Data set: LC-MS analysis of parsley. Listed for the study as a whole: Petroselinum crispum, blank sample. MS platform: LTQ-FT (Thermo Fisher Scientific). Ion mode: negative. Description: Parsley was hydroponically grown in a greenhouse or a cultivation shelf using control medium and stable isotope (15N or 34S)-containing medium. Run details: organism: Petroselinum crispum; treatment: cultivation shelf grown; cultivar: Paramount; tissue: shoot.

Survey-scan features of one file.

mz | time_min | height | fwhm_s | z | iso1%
517.3463 | 13.90 | 3.5e4 | 12 | - | -
518.8403 | 13.90 | 3.5e4 | 12 | - | -
516.9743 | 13.90 | 3.4e4 | 16 | - | -
518.0924 | 13.90 | 3.3e4 | 10 | - | -
751.7812 | 13.90 | 3.1e4 | 12 | - | -
437.1046 | 13.90 | 3.1e4 | 7 | - | -
517.9679 | 13.90 | 3.0e4 | 12 | 2 | 85
518.9653 | 13.90 | 3.0e4 | 10 | - | -
1348.9413 | 13.90 | 3.0e4 | 18 | - | -
483.7266 | 13.90 | 2.9e4 | 12 | - | -
481.7810 | 13.90 | 2.9e4 | 12 | - | -
368.5173 | 13.90 | 2.8e4 | 14 | - | -
561.6367 | 13.90 | 2.7e4 | 16 | - | -
431.1404 | 13.90 | 2.7e4 | 15 | - | -
450.5083 | 13.90 | 2.7e4 | 16 | - | -
520.9718 | 13.90 | 2.7e4 | 12 | - | -
191.0193 | 13.90 | 2.7e4 | 9 | - | -
750.9954 | 13.90 | 2.6e4 | 12 | - | -
450.7911 | 13.90 | 2.6e4 | 12 | - | -
519.5905 | 13.90 | 2.6e4 | 14 | 2 | 65
479.8508 | 13.90 | 2.6e4 | 16 | - | -
457.1193 | 13.90 | 2.6e4 | 11 | - | -
502.5255 | 13.90 | 2.5e4 | 14 | - | -
611.9540 | 13.90 | 2.5e4 | 12 | - | -
840.1482 | 13.90 | 2.2e4 | 14 | - | -
563.5452 | 13.90 | 2.2e4 | 10 | - | -
425.2141 | 13.90 | 2.1e4 | 20 | - | -
644.1607 | 13.93 | 1.2e5 | 7 | 1 | 25
950.2557 | 13.93 | 1.0e5 | 7 | 1 | 30
653.1391 | 13.93 | 8.6e4 | 7 | - | -
603.1412 | 13.93 | 8.0e4 | 9 | - | -
690.9726 | 13.93 | 4.4e4 | 15 | - | -
552.7823 | 13.93 | 3.7e4 | 14 | - | -
969.1846 | 13.93 | 3.4e4 | 7 | - | -
628.1662 | 13.93 | 3.1e4 | 5 | - | -
647.1671 | 13.93 | 2.8e4 | 9 | - | -
480.7067 | 13.93 | 2.3e4 | 14 | - | -
133.0139 | 13.96 | 6.5e4 | 9 | - | -
679.2296 | 13.96 | 3.6e4 | 8 | - | -
429.1246 | 13.96 | 3.6e4 | 16 | - | -
721.2024 | 13.96 | 3.4e4 | 7 | - | -
789.6856 | 13.96 | 2.3e4 | 24 | - | -
651.1155 | 13.96 | 2.3e4 | 6 | - | -
648.1922 | 13.99 | 7.3e4 | 14 | 1 | 27
440.0978 | 13.99 | 6.4e4 | 14 | - | -
767.2453 | 13.99 | 4.4e4 | 8 | - | -
383.1192 | 13.99 | 4.0e4 | 10 | - | -
637.2190 | 13.99 | 3.3e4 | 17 | - | -
725.2347 | 14.02 | 1.1e5 | 12 | 1 | 33
347.0019 | 14.06 | 3.2e4 | 14 | - | -
731.1281 | 14.06 | 2.6e4 | 10 | - | -
304.9914 | 14.09 | 5.5e4 | 10 | - | -
364.0883 | 14.09 | 4.5e4 | 12 | 1 | 15
689.1175 | 14.13 | 3.2e4 | 12 | 1 | 22
203.0187 | 14.16 | 2.4e4 | 8 | - | -
530.1724 | 14.16 | 2.3e4 | 10 | - | -
759.1230 | 14.20 | 3.3e4 | 12 | 1 | 31
227.0772 | 14.20 | 2.9e4 | 23 | - | -
374.9969 | 14.26 | 7.6e4 | 26 | - | -
510.1033 | 14.26 | 4.5e4 | 21 | 1 | 19
395.0466 | 14.30 | 2.1e4 | 22 | 1 | 19
621.0343 | 14.33 | 3.2e4 | 20 | 1 | 23
337.0411 | 14.37 | 7.8e4 | 20 | 1 | 10
1029.1018 | 14.37 | 4.2e4 | 18 | 1 | 30
686.9849 | 14.37 | 3.5e4 | 18 | 1 | 22
991.1460 | 14.37 | 3.4e4 | 13 | 1 | 40
891.0113 | 14.37 | 2.8e4 | 13 | 1 | 29
887.2515 | 14.41 | 4.2e4 | 26 | 1 | 35
1129.2357 | 14.41 | 3.3e4 | 20 | 1 | 42
573.1671 | 14.48 | 8.8e4 | 16 | 1 | 30
487.1302 | 14.48 | 2.3e4 | 22 | - | -
717.1128 | 14.52 | 2.3e4 | 30 | - | -
445.1197 | 14.56 | 2.3e4 | 22 | 1 | 19
517.1407 | 14.60 | 6.3e4 | 18 | - | -
515.1250 | 14.63 | 7.9e4 | 15 | 1 | 16
304.9915 | 14.63 | 4.5e4 | 22 | - | -
439.0760 | 14.71 | 2.8e4 | 59 | - | -
253.0923 | 14.71 | 2.5e4 | 10 | - | -
362.9968 | 14.74 | 4.3e4 | 13 | 1 | 16
415.1454 | 14.74 | 2.4e4 | 31 | 1 | 24
705.1127 | 14.74 | 2.1e4 | 13 | 1 | 22
367.0516 | 14.84 | 3.1e4 | 54 | - | -
993.1013 | 14.88 | 3.5e4 | 45 | - | -
1105.2345 | 14.88 | 2.4e4 | 41 | 1 | 35
837.2136 | 14.92 | 2.3e4 | 28 | 1 | 28
764.1214 | 14.96 | 4.1e4 | 45 | - | -
423.0004 | 14.96 | 2.5e4 | 46 | 1 | 18
435.9579 | 15.00 | 2.4e4 | 37 | 1 | 40
880.9672 | 15.04 | 3.5e4 | 46 | - | -
191.0181 | 15.04 | 2.6e4 | 18 | - | -
407.0044 | 15.07 | 3.1e4 | 26 | - | -
628.9928 | 15.11 | 6.3e4 | 39 | - | -
627.9847 | 15.11 | 3.7e4 | 33 | - | -
599.0314 | 15.14 | 2.1e4 | 33 | - | -
422.0057 | 15.23 | 4.7e4 | 46 | 1 | 26
877.2087 | 15.27 | 2.2e4 | 44 | 1 | 41
191.0199 | 15.35 | 1.2e5 | 12 | 1 | 10
362.9968 | 15.60 | 5.1e4 | 28 | - | -
309.0460 | 15.82 | 4.3e4 | 28 | - | -
503.1616 | 15.96 | 3.0e4 | 86 | 1 | 23
254.0963 | 16.07 | 2.9e4 | 22 | - | -
476.9686 | 16.11 | 2.2e4 | 74 | 1 | 15
267.0357 | 16.22 | 2.2e4 | 14 | 1 | 12
304.9915 | 16.37 | 6.0e4 | 53 | - | -
267.0358 | 16.41 | 2.2e4 | 25 | - | -
309.0460 | 16.59 | 5.2e4 | 130 | - | -
253.0929 | 17.05 | 1.2e5 | 9 | - | -
685.1824 | 17.52 | 2.2e4 | 184 | - | -
517.1406 | 17.92 | 5.4e4 | 71 | 1 | 21
351.0566 | 17.92 | 2.9e4 | 57 | - | -
661.1824 | 18.20 | 4.8e4 | 111 | 1 | 27
387.1140 | 18.98 | 7.9e4 | 193 | - | -
385.1348 | 19.95 | 2.9e4 | 55 | 1 | 18
253.0928 | 20.04 | 8.8e4 | 35 | - | -
653.1389 | 20.07 | 1.2e5 | 6 | - | -
605.1934 | 20.07 | 8.5e4 | 8 | - | -
644.1612 | 20.07 | 8.1e4 | 6 | - | -
662.1013 | 20.07 | 3.9e4 | 6 | - | -
648.1923 | 20.07 | 3.2e4 | 8 | - | -
313.1140 | 20.07 | 2.8e4 | 8 | - | -
475.1667 | 20.07 | 2.3e4 | 8 | - | -
805.1868 | 20.10 | 8.5e4 | 6 | - | -
811.1995 | 20.10 | 7.9e4 | 6 | 1 | 28
538.0826 | 20.10 | 7.3e4 | 10 | 1 | 20
529.1044 | 20.10 | 5.9e4 | 8 | 1 | 13
797.2199 | 20.10 | 4.0e4 | 6 | 1 | 35
926.2565 | 20.10 | 3.7e4 | 6 | - | -
407.0464 | 20.13 | 9.1e4 | 6 | 1 | 15
854.1283 | 20.13 | 8.7e4 | 8 | 1 | 26
633.1154 | 20.13 | 3.4e4 | 8 | - | -
619.1359 | 20.13 | 3.2e4 | 8 | - | -
728.0857 | 20.13 | 2.5e4 | 8 | 1 | 19
203.0193 | 20.13 | 2.4e4 | 8 | - | -
383.0465 | 20.17 | 1.2e5 | 8 | 1 | 13
499.1302 | 20.17 | 3.7e4 | 11 | - | -
627.9847 | 20.17 | 3.4e4 | 11 | 1 | 54
421.0023 | 20.20 | 8.9e4 | 13 | 1 | 12
613.0288 | 20.20 | 3.1e4 | 11 | - | -
853.2094 | 20.20 | 2.7e4 | 15 | 1 | 36
487.1301 | 20.20 | 2.6e4 | 11 | 1 | 21
435.9580 | 20.20 | 2.3e4 | 15 | 1 | 21
295.1031 | 20.24 | 3.7e4 | 9 | 1 | 10
533.1356 | 20.24 | 3.2e4 | 19 | 1 | 18
283.1032 | 20.46 | 7.6e4 | 16 | 1 | 9
661.1829 | 20.50 | 5.5e4 | 71 | 1 | 26
469.1560 | 20.70 | 4.0e4 | 20 | 1 | 21
473.1874 | 20.80 | 2.5e4 | 26 | 1 | 16
544.2247 | 20.94 | 3.8e4 | 19 | 1 | 22
725.2353 | 21.05 | 2.1e4 | 18 | 1 | 30
514.1776 | 21.09 | 3.0e4 | 29 | 1 | 23
387.1143 | 21.13 | 6.3e4 | 97 | 1 | 15
591.2141 | 21.13 | 4.2e4 | 16 | 1 | 22
531.1931 | 21.13 | 2.7e4 | 41 | - | -
614.7460 | 21.16 | 2.1e4 | 59 | - | -
561.1987 | 21.19 | 2.8e4 | 38 | 1 | 25
964.8376 | 21.19 | 2.5e4 | 48 | - | -
595.1878 | 21.19 | 2.3e4 | 27 | 1 | 30
336.1299 | 21.22 | 7.6e4 | 16 | 1 | 15
352.1611 | 21.22 | 5.2e4 | 16 | 1 | 16
517.7192 | 21.22 | 2.4e4 | 48 | - | -
562.9565 | 21.22 | 2.3e4 | 57 | - | -
313.1140 | 21.25 | 4.1e4 | 16 | 1 | 13
843.1050 | 21.28 | 2.6e4 | 59 | - | -
962.2544 | 21.28 | 2.5e4 | 62 | - | -
484.2037 | 21.31 | 4.0e4 | 22 | 1 | 19
727.2296 | 21.35 | 4.7e4 | 61 | - | -
375.1063 | 21.43 | 3.3e4 | 70 | 1 | 13
415.1457 | 21.43 | 2.8e4 | 72 | 1 | 21
402.1253 | 21.46 | 5.5e4 | 42 | 1 | 12
471.1718 | 21.50 | 6.6e4 | 28 | 1 | 19
725.2718 | 21.54 | 3.5e4 | 69 | - | -
469.0965 | 21.58 | 5.2e4 | 87 | - | -
474.1545 | 21.64 | 2.2e4 | 51 | 1 | 17
519.1388 | 21.70 | 2.8e4 | 43 | 1 | 21
429.1249 | 21.74 | 2.3e4 | 78 | - | -
526.1778 | 22.26 | 4.7e4 | 56 | 1 | 21
487.1666 | 22.98 | 8.1e4 | 16 | 1 | 20
297.1189 | 22.98 | 3.2e4 | 9 | - | -
387.1142 | 23.06 | 6.7e4 | 24 | 1 | 15
459.1354 | 23.06 | 3.8e4 | 28 | 1 | 18
531.1929 | 23.06 | 2.8e4 | 23 | 1 | 20
369.1401 | 23.65 | 1.0e5 | 14 | 1 | 14
503.1618 | 23.65 | 6.0e4 | 16 | 1 | 20
785.2924 | 23.69 | 8.4e4 | 12 | 1 | 29
503.1981 | 23.73 | 8.8e4 | 19 | 1 | 21
473.1873 | 23.76 | 2.2e4 | 24 | 1 | 21
459.1352 | 23.84 | 3.9e4 | 14 | 1 | 23
485.1510 | 23.92 | 3.1e4 | 31 | 1 | 16
455.1403 | 24.16 | 3.3e4 | 29 | 1 | 19
685.1825 | 24.36 | 7.3e4 | 28 | 1 | 27
645.1881 | 24.53 | 2.3e4 | 34 | 1 | 32
297.1189 | 24.67 | 5.2e4 | 8 | 1 | 11
647.2035 | 24.71 | 9.2e4 | 11 | 1 | 21
409.1714 | 24.71 | 2.2e4 | 27 | 1 | 19
415.1456 | 24.75 | 9.7e4 | 11 | 1 | 15
479.0911 | 24.75 | 2.5e4 | 19 | 1 | 19
369.1400 | 24.75 | 2.2e4 | 9 | - | -
387.0933 | 24.78 | 2.2e4 | 12 | - | -
501.1826 | 24.82 | 1.2e5 | 16 | 1 | 21
669.2249 | 24.82 | 4.5e4 | 16 | 1 | 38
